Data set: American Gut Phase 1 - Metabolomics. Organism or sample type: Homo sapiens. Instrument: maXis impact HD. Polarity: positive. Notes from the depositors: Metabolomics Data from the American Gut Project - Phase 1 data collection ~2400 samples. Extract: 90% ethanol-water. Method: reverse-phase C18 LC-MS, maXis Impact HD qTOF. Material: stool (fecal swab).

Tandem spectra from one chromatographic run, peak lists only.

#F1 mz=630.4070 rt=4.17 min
89.0607:15 124.0810:7 133.0871:10 155.0984:5 177.1141:21 199.1338:100 200.1334:17 221.1376:8 232.1315:5 254.1599:5 310.6805:5 332.1702:11 595.3666:6 630.4014:37

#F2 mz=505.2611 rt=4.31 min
128.9836:12 131.0668:10 171.1414:10 177.0411:12 228.1242:9 254.1355:10 275.1449:10 291.0812:9 357.1785:9 434.0878:9 445.2123:10 462.1509:9 503.3466:13 505.2604:100

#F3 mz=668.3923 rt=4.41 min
90.0602:4 143.0804:4 149.0285:5 159.1179:5 175.0331:5 429.1226:6 429.1836:8 463.0804:4 473.1383:5 538.2722:5 551.2894:7 600.0994:7 622.0201:8 668.3910:100

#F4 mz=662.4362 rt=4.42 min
133.0892:36 139.0531:8 143.1081:100 144.1151:13 275.1936:8 281.1654:9 285.8434:8 296.1882:11 330.3802:9 338.8613:9 587.4434:9 645.3981:29 646.4124:14 662.4373:82

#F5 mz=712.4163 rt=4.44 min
80.0564:6 99.0776:6 134.0949:6 144.1098:7 174.9393:5 297.1720:8 372.2098:6 476.0406:5 478.5847:6 507.2964:6 682.6398:7 684.9900:6 695.3246:7 712.4175:100

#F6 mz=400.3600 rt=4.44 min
123.0802:7 132.0990:8 133.9727:11 142.9583:7 163.0218:8 207.9527:9 288.9776:7 296.9425:10 366.9936:8 373.9699:11 375.1628:10 387.0008:8 398.3437:54 400.3600:100

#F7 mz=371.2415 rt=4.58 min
91.0536:6 133.0871:8 134.1050:7 143.0873:6 177.1248:10 191.1124:10 223.1477:6 237.1456:16 251.1662:7 309.0896:7 318.9200:7 369.0238:8 369.2247:8 371.2418:100

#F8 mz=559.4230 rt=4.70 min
91.0530:24 97.9791:22 117.0920:65 172.1406:21 175.1350:100 187.0663:25 232.1298:21 233.1761:56 292.2159:22 293.2519:32 362.1993:24 475.2318:24 541.3932:66 542.4066:28

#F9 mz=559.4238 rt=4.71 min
89.0617:51 117.0917:100 175.1325:63 209.1190:38 225.1799:39 231.8624:38 232.1137:55 233.1739:73 259.0049:52 359.1269:40 380.7148:42 512.4829:45 541.3918:74 559.4307:47

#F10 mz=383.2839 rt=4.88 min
171.1384:100 172.1420:13 365.2530:12

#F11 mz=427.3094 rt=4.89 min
171.1383:100 172.1411:11 409.2802:16 410.2835:5

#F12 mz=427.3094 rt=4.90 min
171.1383:100 172.1416:12 409.2792:13

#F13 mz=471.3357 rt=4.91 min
171.1383:100 172.1415:11 453.3058:16 454.3092:4

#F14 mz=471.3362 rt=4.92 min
171.1383:100 172.1418:10 453.3063:14

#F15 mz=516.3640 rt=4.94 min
89.0607:4 133.0860:4 171.1384:100 172.1419:11 497.3322:17 498.3353:4 514.3585:20

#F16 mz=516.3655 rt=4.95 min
89.0603:4 171.1385:100 172.1417:12 497.3330:17 514.3594:19

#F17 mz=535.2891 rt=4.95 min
131.0885:3 171.1387:3 193.0242:2 225.0074:5 241.1759:2 397.2266:3 439.2628:3 532.2990:3 533.2922:57 535.2880:100

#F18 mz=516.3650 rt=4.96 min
89.0606:4 133.0870:4 171.1384:100 172.1418:11 497.3318:17 514.3593:19

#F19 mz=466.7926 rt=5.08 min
89.0607:20 133.0854:13 171.1380:100 172.1428:15 407.2087:5 409.1585:11

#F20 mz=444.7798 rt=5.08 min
89.0621:22 133.0870:13 171.1388:100 172.1439:11 177.1088:6 391.1426:5 427.2787:4

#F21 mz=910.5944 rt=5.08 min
89.0473:6 89.0624:15 117.0935:9 133.0900:6 171.1377:100 172.1382:12 177.1100:8 323.2606:5 343.1262:11 344.1493:5 532.1863:5 583.3110:5 789.5285:6 910.5964:56

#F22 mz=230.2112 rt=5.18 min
81.0713:8 93.0468:11 184.2022:9 202.2185:38 212.1982:8 212.2342:6 213.2004:5 230.2127:100

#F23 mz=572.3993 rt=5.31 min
89.0595:8 141.0931:10 145.1000:16 175.1317:14 177.1137:12 185.1542:100 425.1157:11 453.2597:10 476.8045:11 504.2773:9 555.3674:10 556.3677:17 557.4700:11 569.2916:10

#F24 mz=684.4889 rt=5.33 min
177.1121:14 321.2449:15 323.2611:93 324.2618:22 335.1649:21 336.1668:23 339.2546:33 353.1761:28 357.1478:100 371.1550:15 647.4423:17 649.4514:23 682.4705:19 684.4929:24

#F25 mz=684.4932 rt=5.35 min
133.0864:18 177.1167:14 277.2242:15 323.2592:76 324.2606:14 339.2555:33 353.1768:18 357.1477:100 358.1550:32 375.1594:20 375.2004:13 649.4424:25 682.4731:25 684.4897:29

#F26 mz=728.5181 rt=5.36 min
133.0854:10 218.9460:10 283.2060:9 321.2425:11 323.2585:100 325.2670:13 339.2540:13 405.1721:15 546.3065:10 666.3230:9 693.4875:16 725.3630:9 726.4951:16 728.5201:21

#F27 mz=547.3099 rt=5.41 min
113.1004:6 133.0841:12 162.0975:6 172.1429:6 228.2060:6 235.0907:7 351.2193:10 391.2389:7 457.1692:8 504.2861:8 507.0464:6 544.3163:7 545.3538:13 547.3102:100

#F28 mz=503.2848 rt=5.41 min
85.0618:6 133.0956:9 187.1536:6 204.0297:5 229.1558:8 247.1695:11 248.1709:7 368.1394:6 427.2318:10 435.1535:6 440.1523:8 458.1675:8 501.3047:6 503.2811:100

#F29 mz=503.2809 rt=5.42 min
93.0725:8 109.1072:6 153.0900:6 171.1402:8 187.1500:11 247.1676:10 385.7693:6 426.4608:6 440.1564:10 458.1742:14 459.1636:12 500.2326:6 500.2785:8 503.2822:100

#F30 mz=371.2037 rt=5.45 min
87.0456:5 109.9809:4 161.1347:5 171.1441:5 176.1489:3 195.1371:4 249.1624:6 265.2161:5 328.2057:6 329.2096:3 346.2053:3 347.2139:6 369.1510:7 371.2025:100

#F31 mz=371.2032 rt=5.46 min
109.0346:5 118.0751:5 120.0913:8 173.0922:5 195.0643:5 229.9193:5 240.9829:5 247.2150:9 328.2011:7 345.1642:7 346.2123:10 347.1752:5 369.3584:5 371.2040:100

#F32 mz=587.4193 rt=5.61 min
89.0603:4 133.0863:5 199.1696:100 200.1732:12 569.3900:19 570.3917:6 587.4194:15

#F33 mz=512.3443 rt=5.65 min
199.1702:100 200.1729:14 512.3420:18

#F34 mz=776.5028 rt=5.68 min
87.0457:9 131.0724:5 199.1699:100 200.1750:10 325.2752:20 429.1520:5 509.0575:6 657.3491:6 757.5125:7 773.3876:8 773.4503:11 773.5425:7 774.5377:8 776.4985:43

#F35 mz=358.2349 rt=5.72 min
79.0059:9 107.0844:20 109.1011:8 121.0990:30 123.1199:9 135.1186:18 177.1649:100 179.0842:8 237.1849:17 237.2269:10 263.0175:9 297.2117:10 333.9924:9 341.3594:8

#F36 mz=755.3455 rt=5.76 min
227.2036:7 253.1937:13 385.1801:9 395.2223:14 513.2832:14 573.3051:9 633.3370:14 663.3872:7 693.3379:13 695.3415:15 696.3335:11 697.3367:7 753.3632:100 755.3467:61

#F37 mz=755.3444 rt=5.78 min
136.1192:16 184.1281:12 253.1874:15 281.2455:14 353.2199:12 633.3201:29 635.3002:25 636.3016:13 640.6555:14 693.3454:40 695.3268:16 751.4665:12 753.3751:71 755.3434:100

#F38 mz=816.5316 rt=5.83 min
133.0863:20 171.1399:100 172.1446:17 199.1341:8 215.1297:54 215.1674:9 259.1570:15 297.2450:9 321.2518:8 516.3101:8 552.5602:9 749.3280:8 814.5424:8 816.5306:68

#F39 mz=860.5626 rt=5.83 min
133.0840:33 171.1399:100 172.1404:16 209.1139:13 215.1277:67 216.1365:15 265.1649:12 281.2479:16 315.1556:12 329.2037:16 337.2365:17 357.2670:12 858.4808:15 860.5659:64

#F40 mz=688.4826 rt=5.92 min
89.0592:13 133.0880:8 177.1086:7 213.1866:100 214.1939:14 221.1361:6 281.2471:5 297.2394:11 298.2427:8 349.1836:7 611.3339:7 671.4515:11 685.4865:10 688.4874:47

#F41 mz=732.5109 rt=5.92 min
89.0594:14 133.0828:12 204.0681:8 213.1860:100 214.1836:14 253.1972:32 297.2444:14 358.2434:10 371.1625:10 385.1863:12 386.1834:10 609.3275:9 730.5312:10 732.5050:71

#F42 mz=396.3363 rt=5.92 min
83.0875:4 89.0603:16 129.0726:5 133.0853:16 177.1118:16 185.0260:5 195.1265:6 229.0442:7 229.2157:16 239.1512:8 273.2352:8 355.1967:5 379.3067:100 380.3027:15

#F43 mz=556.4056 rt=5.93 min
89.0606:4 134.0895:4 213.1853:100 214.1870:9 539.3709:9 540.3820:4 556.4020:16

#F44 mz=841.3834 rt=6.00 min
133.0857:8 197.1302:11 279.2106:18 339.2256:11 340.2329:9 481.2502:6 719.3567:7 721.3350:13 722.3516:8 779.3814:7 781.3576:25 782.3699:10 839.4083:24 841.3883:100

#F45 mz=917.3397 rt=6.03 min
133.0843:6 142.0814:5 149.0254:20 193.0502:17 385.0874:12 533.1185:9 557.2846:6 577.1335:100 578.1400:44 579.1347:10 820.6002:7 825.5536:13 913.4660:6 914.4265:6

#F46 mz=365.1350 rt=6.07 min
115.0891:11 191.1788:7 212.0386:6 227.2024:8 229.1322:7 337.2036:9 350.2499:6 363.1914:6 365.1395:100

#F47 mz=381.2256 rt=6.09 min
85.1047:6 135.1140:6 171.0136:7 185.0249:10 191.1770:6 192.1012:6 271.1337:7 295.0046:7 306.2054:6 321.2097:27 322.2037:10 341.2156:21 359.2230:39 381.2280:100

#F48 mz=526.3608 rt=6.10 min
119.0870:20 133.0882:25 177.1147:16 199.1343:9 199.1691:100 200.1732:11 203.1778:34 285.1649:11 405.2211:16 406.2286:12 465.2531:12 523.2809:18 524.2944:13 526.3615:40

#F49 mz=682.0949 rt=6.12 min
89.0613:73 124.0823:28 133.0856:100 177.1109:46 199.1248:18 227.1984:18 243.1502:22 247.2059:33 291.2323:29 407.1976:22 675.0931:19 678.9565:24 680.0995:30 680.4318:50

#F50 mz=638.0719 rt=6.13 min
87.0446:30 89.0611:100 121.0673:46 127.1500:30 133.0857:80 155.0990:31 177.1149:68 221.1390:78 227.1981:41 247.2051:33 291.2348:32 630.3991:31 636.0696:56 636.4052:49

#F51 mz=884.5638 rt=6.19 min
89.0605:2 133.0870:3 227.2012:17 228.2042:11 229.2060:3 683.3773:3 880.6151:8 881.4142:2 881.6105:3 884.5636:100

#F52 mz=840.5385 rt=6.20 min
89.0606:1 133.0856:2 227.2010:12 228.2045:8 229.2064:3 639.3555:3 836.5862:7 837.5869:4 840.5380:100

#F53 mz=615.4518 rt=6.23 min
89.0605:5 133.0863:5 227.2012:100 228.2044:14 597.4225:10 598.4261:4 615.4527:11

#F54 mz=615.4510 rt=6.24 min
89.0604:5 133.0864:5 227.2011:100 228.2042:15 597.4219:10 615.4507:11

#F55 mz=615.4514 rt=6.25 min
89.0606:4 133.0865:5 227.2011:100 228.2044:15 597.4213:14 598.4250:5 615.4509:15

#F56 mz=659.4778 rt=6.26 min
89.0605:5 133.0864:5 227.2012:100 228.2047:16 641.4482:10 659.4781:15

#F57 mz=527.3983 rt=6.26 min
227.2012:100 228.2043:16 509.3694:14 510.3727:4 527.3981:4

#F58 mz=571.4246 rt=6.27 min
133.0863:4 227.2009:100 228.2041:16 553.3945:17 554.3979:6 571.4235:10

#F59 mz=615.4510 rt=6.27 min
89.0605:4 133.0865:5 227.2010:100 228.2044:16 597.4222:11 598.4247:4 615.4504:12

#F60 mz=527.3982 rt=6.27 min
227.2010:100 228.2042:15 509.3691:14

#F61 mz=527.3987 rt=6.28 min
227.2011:100 228.2043:15 509.3695:14 510.3731:4 527.3990:5

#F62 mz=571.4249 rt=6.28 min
227.2012:100 228.2046:15 553.3954:14 554.3987:5 571.4243:9

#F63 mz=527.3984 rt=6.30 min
227.2013:100 228.2044:15 509.3694:15 510.3749:5 527.3994:4

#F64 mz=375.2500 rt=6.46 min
77.0086:2 87.0450:4 93.0711:3 95.0806:6 123.1119:5 227.1764:2 227.2057:3 228.2025:3 239.2026:14 297.2456:4 298.2402:2 299.2304:7 313.2240:3 375.2533:100

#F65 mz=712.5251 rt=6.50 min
87.0449:16 89.0621:6 133.0865:21 229.1996:6 247.2101:7 310.2881:6 323.2622:7 325.2738:100 326.2733:18 695.4767:6 709.3473:12 709.4141:6 710.4022:7 712.5212:35

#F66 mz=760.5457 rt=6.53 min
89.0611:11 89.9705:7 133.0876:21 177.1109:11 241.2159:100 242.2173:13 309.2786:20 325.2758:20 326.2769:9 756.5500:8 757.5398:8 758.4976:12 758.5614:14 760.5417:30

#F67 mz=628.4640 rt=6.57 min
89.0621:16 107.0601:4 133.0885:12 227.1992:4 241.2164:100 242.2160:14 255.2342:7 507.2822:6 611.4383:11 626.4290:5 626.4660:5 626.9174:7 628.4670:57

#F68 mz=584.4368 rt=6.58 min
89.0603:7 133.0876:9 177.1131:9 227.2025:10 241.2171:100 242.2195:10 461.2876:12 521.3104:29 522.3183:7 567.4023:15 581.3265:22 582.3290:35 582.4291:8 584.4384:22

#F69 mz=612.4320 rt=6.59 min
87.0452:14 89.0611:26 133.0865:13 143.1051:62 144.1103:26 171.1392:100 187.1494:10 227.2028:27 241.2138:33 255.2339:11 431.2763:10 609.3257:9 610.3943:16 612.4307:63

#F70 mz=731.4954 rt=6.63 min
133.0870:9 227.2001:100 228.2014:18 731.4996:20

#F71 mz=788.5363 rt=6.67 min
87.0453:23 131.0821:5 133.0900:6 177.1099:5 209.1301:6 227.2013:100 228.2028:20 309.2559:6 325.2555:6 729.4085:6 784.4265:6 785.5099:9 786.9950:5 788.5346:52

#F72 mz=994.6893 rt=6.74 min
89.0606:9 133.0876:9 177.1104:6 255.2323:100 256.2350:18 994.6892:57

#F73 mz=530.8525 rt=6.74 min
89.0605:9 133.0868:11 177.1143:7 188.1041:5 255.2308:100 256.2361:18 457.2729:4 522.3424:6 522.8475:7 529.3036:16

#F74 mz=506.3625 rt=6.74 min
87.0451:4 89.0602:8 133.0880:5 221.1391:6 227.2013:32 255.2318:100 256.2365:16

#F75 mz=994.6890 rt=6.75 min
89.0607:7 133.0871:8 255.2320:100 256.2353:16 994.6868:35

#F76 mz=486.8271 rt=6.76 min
89.0595:14 133.0858:6 166.0939:4 255.2325:100 256.2350:21 485.2739:10

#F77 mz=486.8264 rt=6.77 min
89.0594:19 133.0877:5 211.2047:5 255.2324:100 256.2358:12 485.2728:7

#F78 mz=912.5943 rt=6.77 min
89.0613:1 133.0864:2 255.2316:17 256.2362:14 257.2392:5 283.2658:1 683.3834:3 908.6410:11 909.4421:3 909.6416:3 910.4562:1 910.6410:1 912.5942:100

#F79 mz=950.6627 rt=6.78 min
89.0604:6 133.0853:10 255.2330:100 256.2357:16 950.6588:35

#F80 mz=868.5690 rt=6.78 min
89.0598:1 133.0880:2 255.2335:12 256.2363:8 257.2385:4 639.3547:2 640.3588:1 864.6102:6 865.6198:3 868.5701:100

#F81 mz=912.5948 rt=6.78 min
89.0600:2 133.0874:1 134.0888:1 255.2314:17 256.2372:15 257.2385:6 283.2629:1 683.3808:3 684.3852:1 908.6448:11 909.4490:2 909.6437:5 910.4551:1 912.5947:100

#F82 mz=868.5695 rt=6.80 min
89.0605:2 133.0862:2 255.2332:11 256.2361:10 257.2389:4 639.3564:2 640.3615:1 864.6178:6 865.6197:4 868.5696:100

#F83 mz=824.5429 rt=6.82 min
255.2329:7 256.2356:7 257.2385:3 595.3300:3 820.5922:6 821.5952:3 824.5439:100

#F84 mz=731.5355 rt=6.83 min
89.0606:5 133.0864:6 255.2326:100 256.2357:18 713.5058:10 731.5354:28

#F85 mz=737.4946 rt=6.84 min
735.4880:100 737.4941:10

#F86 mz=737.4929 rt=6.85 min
735.4871:100 737.4936:10

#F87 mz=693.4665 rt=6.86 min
691.4611:100 693.4667:10

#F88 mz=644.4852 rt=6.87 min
89.0605:4 133.0861:5 255.2323:100 256.2357:19 625.4514:9 626.4548:4 642.4788:35

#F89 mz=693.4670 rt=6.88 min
691.4608:100 693.4670:10

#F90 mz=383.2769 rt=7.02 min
129.0479:6 186.0753:9 220.0014:6 225.8843:8 237.1405:4 255.2304:5 271.1989:3 283.1676:4 291.2319:5 320.9726:7 381.0826:3 381.1253:3 381.2462:12 383.2770:100

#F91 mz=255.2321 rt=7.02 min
83.0886:19 94.0738:12 97.1025:9 219.1222:7 238.2260:8 255.2345:100
